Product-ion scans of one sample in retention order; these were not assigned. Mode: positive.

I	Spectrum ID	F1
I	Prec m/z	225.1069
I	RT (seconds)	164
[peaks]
'95.0485','79'
'97.9468','73'
'100.9845','23'
'111.0401','72'
'119.0832','46'
'123.0449','63'
'124.0627','23'
'125.0958','67'
'143.1182','77'
'149.0612','82'
'161.0995','19'
'167.0662','88'
'168.1449','53'
'177.0536','65'
'179.0863','73'
'179.1076','91'
'199.0607','36'
'203.0217','68'
'207.1006','100'
'207.1273','83'
'208.0667','67'
'209.0800','87'
'211.0113','46'

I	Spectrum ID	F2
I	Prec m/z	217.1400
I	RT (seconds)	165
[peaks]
'97.0967','40'
'107.0837','100'
'125.0977','75'
'130.9911','33'
'135.1148','41'
'141.0917','39'
'155.1118','52'
'171.1028','63'
'172.1327','36'
'180.1197','40'
'199.1209','40'

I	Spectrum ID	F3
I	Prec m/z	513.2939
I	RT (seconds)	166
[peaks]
'115.0840','7'
'132.1015','8'
'158.0896','12'
'158.1197','6'
'166.0558','7'
'167.0737','17'
'181.1308','8'
'186.0883','25'
'229.1530','100'
'230.1547','22'
'239.1252','6'
'257.1399','10'
'257.1595','18'
'267.1200','9'
'267.1562','16'
'268.1325','11'
'268.1655','6'
'270.1456','14'
'271.1148','35'
'275.1248','7'
'283.1550','11'
'285.1517','28'
'291.1114','7'
'312.1389','9'
'315.1201','6'
'327.0959','6'
'437.0784','8'
'467.2704','6'

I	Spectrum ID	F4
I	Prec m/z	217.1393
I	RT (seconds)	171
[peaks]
'93.0692','11'
'97.1006','12'
'107.0910','15'
'108.0573','10'
'111.0340','8'
'112.0362','8'
'121.0999','11'
'125.0965','38'
'137.0582','7'
'147.0846','7'
'151.1293','5'
'155.0670','16'
'173.0800','100'
'174.0624','8'
'174.0873','10'
'181.1228','7'
'183.0964','5'
'191.0638','9'
'201.0864','10'

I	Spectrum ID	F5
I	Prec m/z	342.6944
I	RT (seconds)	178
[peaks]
'86.0809','5'
'86.0974','10'
'87.0529','5'
'121.1010','5'
'133.0614','26'
'143.1179','4'
'149.0594','5'
'162.1321','5'
'181.0527','37'
'182.0507','9'
'185.1655','18'
'199.0572','6'
'211.1412','8'
'213.0863','58'
'213.1628','8'
'214.0903','5'
'215.1361','25'
'229.1494','7'
'230.1128','100'
'231.1131','7'
'243.1346','74'
'244.1353','10'
'281.0783','5'
'296.1963','5'
'305.1761','4'
'329.2029','4'
'338.2079','5'
'341.1555','5'

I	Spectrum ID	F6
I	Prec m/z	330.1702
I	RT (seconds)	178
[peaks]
'98.0604','8'
'102.0532','15'
'104.0499','7'
'129.0559','7'
'130.0475','17'
'133.0567','10'
'143.1127','11'
'148.0594','19'
'149.0616','9'
'151.0372','8'
'167.0725','7'
'171.1122','52'
'172.1122','18'
'183.1484','7'
'208.1730','10'
'213.0847','8'
'214.1672','8'
'217.0947','7'
'217.1366','17'
'219.1518','7'
'227.1002','21'
'240.1767','8'
'245.1139','100'
'246.1194','13'
'268.1662','27'
'274.1585','9'
'293.2090','11'
'316.1641','9'

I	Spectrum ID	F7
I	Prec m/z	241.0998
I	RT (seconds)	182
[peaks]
'95.0499','100'
'97.0917','91'
'105.0315','97'
'123.0755','90'
'128.1109','22'
'133.0994','70'
'143.1118','84'
'147.0822','68'
'153.0941','98'
'163.0766','94'
'181.0703','72'
'197.1076','81'
'205.1813','77'
'207.0981','72'
'223.0943','62'
'225.1470','43'

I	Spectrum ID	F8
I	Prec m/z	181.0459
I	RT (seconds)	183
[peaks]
'82.0695','1'
'95.0512','3'
'97.0640','1'
'101.0588','2'
'110.0378','1'
'125.0235','2'
'129.0559','2'
'138.0279','3'
'145.0192','1'
'149.0453','2'
'155.0166','1'
'157.0478','3'
'171.0538','1'
'172.0526','2'
'181.0492','100'

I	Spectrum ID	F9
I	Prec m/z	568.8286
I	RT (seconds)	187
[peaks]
'129.1001','4'
'213.0847','4'
'226.1172','8'
'228.1718','4'
'230.1112','100'
'231.1169','12'
'267.1570','7'
'325.1967','4'
'329.1792','6'
'468.2400','7'

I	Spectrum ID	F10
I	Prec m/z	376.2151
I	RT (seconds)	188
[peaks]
'115.0532','5'
'120.0812','11'
'123.0742','7'
'126.0613','4'
'149.1306','6'
'151.9107','4'
'204.0873','5'
'212.1080','4'
'213.1666','5'
'217.1285','10'
'219.1387','3'
'229.1551','100'
'230.1567','11'
'237.0789','5'
'245.1306','14'
'261.1425','3'
'261.1793','5'
'265.1371','4'
'267.1377','3'
'275.1400','4'
'287.1229','4'
'293.1272','6'
'322.1627','4'
'327.1228','3'
'330.2263','4'
'341.1774','4'
'357.1643','5'
'359.1516','4'

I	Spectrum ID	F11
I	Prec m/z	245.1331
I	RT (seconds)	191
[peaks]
'97.1012','27'
'107.0854','10'
'125.0944','38'
'135.0804','4'
'153.0878','4'
'171.1005','40'
'189.1115','72'
'190.1166','4'
'227.1278','100'
'228.1303','16'

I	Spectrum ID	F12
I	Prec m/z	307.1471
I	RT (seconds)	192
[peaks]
'81.0619','2'
'93.0679','4'
'95.0850','3'
'97.0307','3'
'168.0708','3'
'169.0326','2'
'169.0951','2'
'176.0850','4'
'179.0567','5'
'179.1109','3'
'181.0492','3'
'185.1027','3'
'191.1387','2'
'197.1202','2'
'205.1260','3'
'214.1095','3'
'215.0928','3'
'217.1179','2'
'231.0761','3'
'241.1023','2'
'247.0997','6'
'253.1747','3'
'264.0911','3'
'267.0747','2'
'289.1426','8'
'289.1776','3'
'305.1307','11'
'307.1486','100'

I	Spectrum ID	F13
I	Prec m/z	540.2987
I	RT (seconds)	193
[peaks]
'137.0547','4'
'167.0736','3'
'171.1148','4'
'183.1477','11'
'200.1395','56'
'201.1424','4'
'210.0768','3'
'211.1398','5'
'212.1015','3'
'215.0914','3'
'215.1389','100'
'216.1416','17'
'228.1320','38'
'229.1350','8'
'279.1325','9'
'283.1156','3'
'307.1197','4'
'307.1547','10'
'308.1562','3'
'308.2009','13'
'309.2033','3'
'312.1974','5'
'316.1860','10'
'325.1892','3'
'331.1673','4'
'365.2241','4'
'409.2438','7'
'537.2803','4'

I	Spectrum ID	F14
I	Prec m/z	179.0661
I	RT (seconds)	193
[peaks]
'93.0686','64'
'105.0647','69'
'125.0928','80'
'137.0541','62'
'147.0473','65'
'150.0218','100'
'161.0581','73'
'161.0917','43'

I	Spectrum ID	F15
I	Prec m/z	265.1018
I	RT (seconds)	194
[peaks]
'107.0860','9'
'145.0680','14'
'147.0792','9'
'167.0617','8'
'167.1059','9'
'171.0981','9'
'173.0618','66'
'175.0632','10'
'189.0626','8'
'190.0589','34'
'190.1200','9'
'197.1207','11'
'198.0489','10'
'203.0738','9'
'203.1408','11'
'205.0852','100'
'206.0920','36'
'207.0883','8'
'207.1218','11'
'209.1144','13'
'217.0877','50'
'223.0913','16'
'223.1235','9'
'235.1051','11'
'249.1143','12'
'249.1494','11'
'263.1219','9'
'265.1033','25'

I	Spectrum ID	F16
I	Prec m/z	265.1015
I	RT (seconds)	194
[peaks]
'93.0756','4'
'119.0839','5'
'122.0740','4'
'145.0639','5'
'147.0882','5'
'149.0972','4'
'156.0356','3'
'173.0555','34'
'174.0642','7'
'181.1205','4'
'187.0732','4'
'190.0604','31'
'203.0674','13'
'204.0685','4'
'205.0837','100'
'206.0904','22'
'209.1086','5'
'209.1194','5'
'217.0885','25'
'220.0680','4'
'223.0949','6'
'228.1331','5'
'235.0970','16'
'236.0972','5'
'246.1352','5'
'247.0994','4'
'249.1231','6'
'249.1451','4'

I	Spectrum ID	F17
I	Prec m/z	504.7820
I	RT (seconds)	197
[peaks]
'181.0541','5'
'211.1653','4'
'213.0821','11'
'223.1178','3'
'223.1580','5'
'226.1186','15'
'229.1540','8'
'230.1128','100'
'231.1143','14'
'257.1876','9'
'265.1457','5'
'322.1790','4'
'329.1790','9'
'339.2062','4'
'468.2439','10'
'485.1670','4'

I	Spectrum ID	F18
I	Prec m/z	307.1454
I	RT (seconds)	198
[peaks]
'99.1354','13'
'105.0689','35'
'128.0781','38'
'135.0698','19'
'161.0553','30'
'163.1089','21'
'165.1288','30'
'167.0732','61'
'178.0808','25'
'187.1268','23'
'189.0153','31'
'211.0321','50'
'229.1490','34'
'230.1280','19'
'235.1230','25'
'261.0418','19'
'263.0731','26'
'273.0892','25'
'273.1528','26'
'281.1037','45'
'285.0384','36'
'289.1879','23'
'291.1568','48'
'304.9425','13'
'305.1320','100'
'305.2169','31'

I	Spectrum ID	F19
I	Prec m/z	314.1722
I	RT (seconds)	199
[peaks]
'86.0924','57'
'96.0842','37'
'107.0493','64'
'125.0975','34'
'132.1035','37'
'133.0638','65'
'149.0622','52'
'155.0891','49'
'181.1247','38'
'192.1009','45'
'200.1478','38'
'201.0697','45'
'201.1268','34'
'208.0368','51'
'217.0998','34'
'217.1316','100'
'218.1523','49'
'227.0585','42'
'245.1260','60'
'251.1774','42'
'252.1014','34'
'255.0877','35'
'259.1661','40'
'279.1214','34'
'279.1480','50'
'281.1730','67'
'286.1769','37'
'312.1415','36'

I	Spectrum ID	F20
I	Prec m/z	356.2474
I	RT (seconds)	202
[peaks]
'121.0668','6'
'135.1090','6'
'143.0948','6'
'147.0821','6'
'155.0786','7'
'160.1316','16'
'163.0687','9'
'170.1168','10'
'181.1087','5'
'197.1234','13'
'198.1266','5'
'225.1060','5'
'244.1330','5'
'251.1452','8'
'257.1778','79'
'258.1832','16'
'280.1496','6'
'294.1701','6'
'296.0822','8'
'296.1446','4'
'298.1238','7'
'301.0847','6'
'309.1286','7'
'311.1512','8'
'321.1648','9'
'337.1262','6'
'337.1932','5'
'356.2473','100'

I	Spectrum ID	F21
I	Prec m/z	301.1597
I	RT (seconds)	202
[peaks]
'103.0373','27'
'105.0602','23'
'107.0828','33'
'111.0471','25'
'135.1273','32'
'153.1322','25'
'164.0779','27'
'167.0718','30'
'177.0527','20'
'181.1241','100'
'185.1043','35'
'201.0892','33'
'205.1206','21'
'209.0210','23'
'209.1182','24'
'221.1170','23'
'227.1288','91'
'228.1215','19'
'242.1789','24'
'245.1297','26'
'249.1542','30'
'264.1546','26'
'267.1657','23'
'281.1348','20'
'281.2135','24'
'283.1524','24'
'299.2132','24'
'299.2919','18'

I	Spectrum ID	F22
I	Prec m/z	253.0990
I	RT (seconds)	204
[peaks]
'77.0365','93'
'109.0671','83'
'167.0792','78'
'219.2141','34'
'227.1273','71'
'235.1749','75'
'237.0219','100'

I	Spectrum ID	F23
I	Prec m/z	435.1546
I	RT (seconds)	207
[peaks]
'89.0582','21'
'163.0753','18'
'167.0701','56'
'181.0489','91'
'187.0751','15'
'191.0726','17'
'201.0492','32'
'207.0700','16'
'213.1580','21'
'217.0646','22'
'219.1054','26'
'223.0998','17'
'233.0748','70'
'233.1152','18'
'234.0839','17'
'235.0936','39'
'244.1275','25'
'251.0888','18'
'253.1413','15'
'263.0848','41'
'281.0976','15'
'308.1956','16'
'355.1308','18'
'400.1430','19'
'417.1542','100'
'418.1592','27'
'433.1413','31'
'433.2029','23'

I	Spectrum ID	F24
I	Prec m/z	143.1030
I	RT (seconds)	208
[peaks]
'97.0994','55'
'101.0980','4'
'122.0152','8'
'125.0961','100'
'126.0974','14'
'143.1063','72'

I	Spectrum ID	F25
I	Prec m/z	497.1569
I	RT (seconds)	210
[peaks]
'151.0173','14'
'151.0378','80'
'169.0475','36'
'181.1224','17'
'185.0490','20'
'185.0812','100'
'237.0848','18'
'245.1122','19'
'249.1242','17'
'254.0694','15'
'267.1576','22'
'279.1383','15'
'289.2812','16'
'291.1178','14'
'295.0724','22'
'295.0983','24'
'297.1672','20'
'303.0882','16'
'313.0984','35'
'314.0828','21'
'325.1638','18'
'341.1824','17'
'363.1830','16'
'437.1104','15'
'449.2478','15'
'453.2894','16'
'495.1529','19'
'495.2741','33'

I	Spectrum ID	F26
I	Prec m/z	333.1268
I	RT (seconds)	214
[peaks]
'137.0587','31'
'167.0697','100'
'168.0784','8'
'189.0928','4'
'197.0818','3'
'227.1069','5'
'272.1041','3'
'283.1011','4'
'287.1291','3'
'288.1301','3'
'303.1248','7'
'304.1231','5'
'315.1194','5'
'331.1425','4'

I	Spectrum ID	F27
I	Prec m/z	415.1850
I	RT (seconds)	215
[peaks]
'113.0560','33'
'121.0949','33'
'136.0797','40'
'139.0737','29'
'151.0695','34'
'151.1114','38'
'172.9940','34'
'177.0666','43'
'188.1023','28'
'189.1311','48'
'194.9426','41'
'209.0986','41'
'211.0978','29'
'219.0919','31'
'231.1358','30'
'236.0933','30'
'253.1048','43'
'274.1192','27'
'324.1545','29'
'355.9728','30'
'359.1949','27'
'361.2094','29'
'362.1569','28'
'372.1199','29'
'377.1954','28'
'381.1583','28'
'413.1632','32'
'413.2169','100'

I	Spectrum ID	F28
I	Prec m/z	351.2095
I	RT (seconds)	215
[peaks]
'95.0860','6'
'125.0960','5'
'158.1190','4'
'161.0948','4'
'167.0194','4'
'169.1177','4'
'175.0407','6'
'175.1099','5'
'181.0717','5'
'208.1267','5'
'220.1039','5'
'223.0662','6'
'235.0937','7'
'249.1753','4'
'251.1616','7'
'262.1720','4'
'267.2812','4'
'268.1676','4'
'270.1496','4'
'283.0578','5'
'285.0836','4'
'285.1938','5'
'289.1769','4'
'293.1328','8'
'333.1309','4'
'349.1577','11'
'349.2000','9'
'351.2144','100'

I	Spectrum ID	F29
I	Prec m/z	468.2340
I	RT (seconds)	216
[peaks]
'97.0655','4'
'111.0461','6'
'115.0874','5'
'129.0580','8'
'155.0700','23'
'173.0787','36'
'174.0855','9'
'183.1453','4'
'209.1596','5'
'217.1063','100'
'218.1147','5'
'221.1129','4'
'224.0900','4'
'235.1115','17'
'250.1398','4'
'253.1406','5'
'261.1365','12'
'323.1689','29'
'324.1782','6'
'345.1479','14'
'389.1848','15'
'433.2067','74'
'434.2122','12'
'435.2127','11'
'451.2187','34'
'451.2614','6'
'452.2121','9'
'466.2619','4'

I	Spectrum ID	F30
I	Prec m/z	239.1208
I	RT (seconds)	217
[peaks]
'97.0406','40'
'132.0856','40'
'157.0882','40'
'163.0799','57'
'177.1229','33'
'182.1302','48'
'193.0831','100'
'205.1115','33'
'209.0673','40'
'221.1073','31'
'221.1606','37'
'222.1443','75'
'223.1409','37'

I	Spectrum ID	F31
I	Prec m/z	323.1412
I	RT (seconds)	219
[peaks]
'123.0465','87'
'124.1212','38'
'135.0692','55'
'155.0611','54'
'167.0632','48'
'169.0497','52'
'175.1095','47'
'189.1269','49'
'191.1389','58'
'200.1396','45'
'217.1060','43'
'245.1256','57'
'259.1671','44'
'261.1492','35'
'265.1336','57'
'274.1143','45'
'275.2320','61'
'277.0955','45'
'281.1810','37'
'287.1188','44'
'289.1347','51'
'289.1911','38'
'304.1256','51'
'305.0946','48'
'305.1728','100'
'317.0939','40'
'321.1353','47'
'321.1623','65'

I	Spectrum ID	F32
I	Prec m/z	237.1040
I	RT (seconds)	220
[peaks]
'95.0850','56'
'107.0822','74'
'109.0664','77'
'124.0818','51'
'165.0149','57'
'177.1071','49'
'179.0681','50'
'189.0255','62'
'195.1008','100'
'203.1444','47'
'215.0168','37'
'218.1758','60'
'219.1258','42'
'221.1105','44'
'229.8156','21'

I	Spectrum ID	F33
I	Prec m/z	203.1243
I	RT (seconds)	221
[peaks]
'97.0625','21'
'129.0951','16'
'138.8752','5'
'185.0931','15'
'185.1179','28'
'187.1270','31'
'203.1278','100'

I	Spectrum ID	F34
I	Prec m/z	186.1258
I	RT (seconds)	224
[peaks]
'125.0939','23'
'127.0966','20'
'128.0894','45'
'145.1033','27'
'154.0726','22'
'163.1093','100'
'164.1194','41'
'167.1031','27'
'169.0813','26'
'177.0491','37'
'181.1209','42'
'182.1366','25'

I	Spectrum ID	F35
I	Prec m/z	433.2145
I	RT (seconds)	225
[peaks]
'107.0475','11'
'107.0898','6'
'131.0498','5'
'133.0498','9'
'133.0667','9'
'153.0554','6'
'159.0838','6'
'173.0910','7'
'177.1226','6'
'187.1113','28'
'188.1108','5'
'189.1207','5'
'199.1131','7'
'203.0685','18'
'221.0822','5'
'227.1124','13'
'245.1400','6'
'307.1689','100'
'308.1737','27'
'312.2315','5'
'349.1810','14'
'361.1749','36'
'362.1776','9'
'363.1870','6'
'379.1922','17'
'415.2003','8'
'415.2221','6'
'433.2168','19'

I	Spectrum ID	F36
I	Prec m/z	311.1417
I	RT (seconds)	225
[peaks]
'85.0630','5'
'91.0533','6'
'103.0377','7'
'111.1133','6'
'125.0946','6'
'137.0355','7'
'147.0749','7'
'151.1104','7'
'169.0864','8'
'181.0756','6'
'183.1036','7'
'189.1253','10'
'193.0784','8'
'199.1497','8'
'200.1242','6'
'207.1355','6'
'217.1364','5'
'257.1891','7'
'265.1077','11'
'266.0995','6'
'269.2468','6'
'273.1349','7'
'274.1857','6'
'275.2031','5'
'291.1537','8'
'309.1740','19'
'309.2095','11'
'311.1438','100'

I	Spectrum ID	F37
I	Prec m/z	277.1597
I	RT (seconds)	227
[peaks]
'93.0618','3'
'99.0779','3'
'113.0597','4'
'121.1015','7'
'139.0770','10'
'140.1180','3'
'149.0303','3'
'157.0806','5'
'158.1308','3'
'167.1081','20'
'175.0970','12'
'177.0882','5'
'185.1171','31'
'186.1215','7'
'187.1322','15'
'195.1049','9'
'196.1078','5'
'203.1266','39'
'204.1325','6'
'213.1103','32'
'231.1227','18'
'231.1551','9'
'241.1476','5'
'254.0763','3'
'259.1530','100'
'260.1594','10'

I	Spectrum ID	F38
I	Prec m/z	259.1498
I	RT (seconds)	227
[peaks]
'99.0771','58'
'109.0640','26'
'117.0522','53'
'158.0766','36'
'166.0912','29'
'171.0914','50'
'175.0922','100'
'177.0902','80'
'185.0631','46'
'189.9832','42'
'195.1013','44'
'195.1198','77'
'201.1784','45'
'203.0555','39'
'203.1257','92'
'205.1214','45'
'215.1262','22'
'225.1449','49'
'241.1297','37'
'243.1626','42'
'244.1158','50'
'257.1466','38'

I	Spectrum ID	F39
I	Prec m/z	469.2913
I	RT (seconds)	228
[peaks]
'103.0755','100'
'104.0793','27'
'115.0754','16'
'129.0909','65'
'133.0829','29'
'147.1010','37'
'165.0963','24'
'173.1140','32'
'175.0877','21'
'177.1137','24'
'209.1603','15'
'217.1332','19'
'229.1526','17'
'239.1246','16'
'245.1334','21'
'245.1623','18'
'249.1441','17'
'279.2000','23'
'297.1905','15'
'298.1940','19'
'309.1691','19'
'317.1824','22'
'325.0361','19'
'410.2152','16'
'437.2570','20'
'451.2122','19'
'467.1891','22'
'467.2649','54'

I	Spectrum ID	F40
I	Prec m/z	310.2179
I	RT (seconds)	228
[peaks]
'101.0644','17'
'103.0652','21'
'103.0781','48'
'113.0591','21'
'122.1005','18'
'125.0981','18'
'147.1002','100'
'161.0587','20'
'177.0938','23'
'182.0876','18'
'187.1517','20'
'193.1679','26'
'201.0191','20'
'207.1385','25'
'211.1201','34'
'213.1088','29'
'223.0582','21'
'227.1777','21'
'229.1559','24'
'247.1284','19'
'249.1179','33'
'252.1474','21'
'257.1456','29'
'273.1608','20'
'276.1995','28'
'284.0560','26'
'293.2012','21'
'308.1871','19'

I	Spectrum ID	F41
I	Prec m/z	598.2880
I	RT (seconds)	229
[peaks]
'139.0799','4'
'144.8696','5'
'153.0383','4'
'166.0602','5'
'181.0405','4'
'184.0718','100'
'185.0759','5'
'191.0672','4'
'201.1083','3'
'221.1067','7'
'239.1169','3'
'267.1615','5'
'295.1832','6'
'307.1574','6'
'311.1897','4'
'317.1584','5'
'341.1020','4'
'344.1823','5'
'415.1433','4'
'456.2916','3'
'470.2542','4'
'478.2965','4'
'545.3528','4'
'563.3118','4'
'584.3450','4'
'595.3371','4'
'596.2341','4'
'596.3169','6'

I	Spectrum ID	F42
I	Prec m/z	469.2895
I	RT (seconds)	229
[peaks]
'86.0685','14'
'101.0622','14'
'139.0698','17'
'147.0958','25'
'165.0293','14'
'173.0754','21'
'176.1087','14'
'177.1161','15'
'207.1094','17'
'219.0766','15'
'227.1295','40'
'239.1859','17'
'245.1282','14'
'248.1658','22'
'265.0803','34'
'271.1220','15'
'273.1222','16'
'281.1184','14'
'289.0494','16'
'289.1537','25'
'313.1488','17'
'433.2590','17'
'451.2245','15'
'466.2571','16'
'467.1441','14'
'467.2192','30'
'467.2626','100'
'469.2825','64'

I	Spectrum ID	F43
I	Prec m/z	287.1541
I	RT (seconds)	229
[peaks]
'119.0838','16'
'132.0891','24'
'138.0252','7'
'147.1193','24'
'163.1126','35'
'178.1351','19'
'179.1481','22'
'181.1013','14'
'185.0948','28'
'187.8556','7'
'193.1106','13'
'208.9740','15'
'210.1207','11'
'211.1719','18'
'225.0868','5'
'225.2622','8'
'226.0652','30'
'227.1241','100'
'233.1925','19'
'241.1069','10'
'247.0380','12'
'251.1685','19'
'253.1405','53'
'269.1696','15'
'271.1088','14'
'271.1635','23'
'284.0700','26'

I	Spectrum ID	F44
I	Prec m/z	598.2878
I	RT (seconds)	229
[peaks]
'112.0128','8'
'133.0445','9'
'167.0638','8'
'177.0525','9'
'184.0735','100'
'185.0803','14'
'192.1508','9'
'206.0158','8'
'225.1153','10'
'261.0955','8'
'270.1933','9'
'275.1395','8'
'283.1641','9'
'293.0703','10'
'293.2166','9'
'309.1020','10'
'315.1115','10'
'349.1746','9'
'371.1945','9'
'375.1832','11'
'395.1508','8'
'411.1544','8'
'428.2139','11'
'429.2134','8'
'493.2002','10'
'539.1646','9'
'560.2819','8'
'563.3132','13'

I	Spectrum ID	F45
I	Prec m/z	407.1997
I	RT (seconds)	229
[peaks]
'167.0746','31'
'177.0854','9'
'205.0798','10'
'208.0922','11'
'209.0798','9'
'217.0887','11'
'225.1159','13'
'227.1403','12'
'233.1169','10'
'235.1010','10'
'237.1126','11'
'249.1523','11'
'251.1287','49'
'252.1255','19'
'265.1516','12'
'287.1721','14'
'293.1364','11'
'296.1588','11'
'299.1965','14'
'311.2143','12'
'353.2114','9'
'373.1906','13'
'378.2220','15'
'389.1305','11'
'389.2095','16'
'403.1430','10'
'405.2366','22'
'407.1996','100'

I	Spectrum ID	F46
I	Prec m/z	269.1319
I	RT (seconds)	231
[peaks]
'125.0999','10'
'174.1344','2'
'191.1084','6'
'199.0668','8'
'201.1084','5'
'206.0719','5'
'207.1352','7'
'225.1496','5'
'231.1150','9'
'241.1018','6'
'249.1467','12'
'250.1516','6'
'251.0611','6'
'251.1194','7'
'251.1751','5'
'267.1570','17'
'269.1355','100'

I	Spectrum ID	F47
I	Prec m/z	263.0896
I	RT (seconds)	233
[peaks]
'97.0274','6'
'99.0463','3'
'99.0819','10'
'107.0845','15'
'111.0434','6'
'135.0792','11'
'153.0903','100'
'154.0917','10'
'171.0987','14'
'199.0830','7'
'217.0733','4'
'245.0859','5'

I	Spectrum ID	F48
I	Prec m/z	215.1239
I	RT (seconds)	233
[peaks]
'95.0847','26'
'98.1013','9'
'105.0689','14'
'123.0448','8'
'123.0756','52'
'124.0819','8'
'125.0619','11'
'127.0761','10'
'133.0638','11'
'144.1181','10'
'151.0515','14'
'151.0752','100'
'152.0776','10'
'169.0869','22'
'180.9827','7'
'187.0949','16'
'197.0620','8'
'197.1177','93'
'198.1107','8'
'205.0374','6'
'208.0881','5'
'215.1248','71'

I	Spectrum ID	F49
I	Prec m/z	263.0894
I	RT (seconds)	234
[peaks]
'99.0398','3'
'99.0787','12'
'107.0836','8'
'117.0780','5'
'125.0965','6'
'135.0802','16'
'153.0904','100'
'154.0704','3'
'154.0972','6'
'155.0908','5'
'171.0967','10'
'194.1618','4'
'199.0794','3'
'217.1351','5'
'245.0798','7'
'246.0968','3'
'247.1955','4'

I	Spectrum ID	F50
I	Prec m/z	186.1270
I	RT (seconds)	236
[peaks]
'82.0740','8'
'98.0651','7'
'127.0942','7'
'129.0834','8'
'143.0737','8'
'145.1115','17'
'146.1074','8'
'149.1216','7'
'163.1135','100'
'164.1165','33'
'169.1227','14'
'181.1237','8'
'186.1262','42'

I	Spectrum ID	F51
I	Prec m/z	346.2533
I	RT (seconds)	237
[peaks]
'111.0765','21'
'129.0698','14'
'131.0847','16'
'149.1086','22'
'151.1188','15'
'166.1279','16'
'171.0921','15'
'181.0905','23'
'197.1185','19'
'201.1283','16'
'206.0756','17'
'211.1749','38'
'221.1499','21'
'222.0490','19'
'229.1562','15'
'240.1548','23'
'241.0138','15'
'267.1562','16'
'275.2094','25'
'291.2014','16'
'293.2141','43'
'294.2101','16'
'309.2015','16'
'311.2252','100'
'312.1725','18'
'312.2322','41'
'325.1294','21'
'327.1979','18'

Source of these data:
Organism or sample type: Mus musculus
Acquired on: maXis
Preparation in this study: Mouse samples and SA113 culture extracts (EtOAc/CHCl3 or MeOH) analysed by LC-MS on a maXis qTOF instrument.
This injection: group: G2
Data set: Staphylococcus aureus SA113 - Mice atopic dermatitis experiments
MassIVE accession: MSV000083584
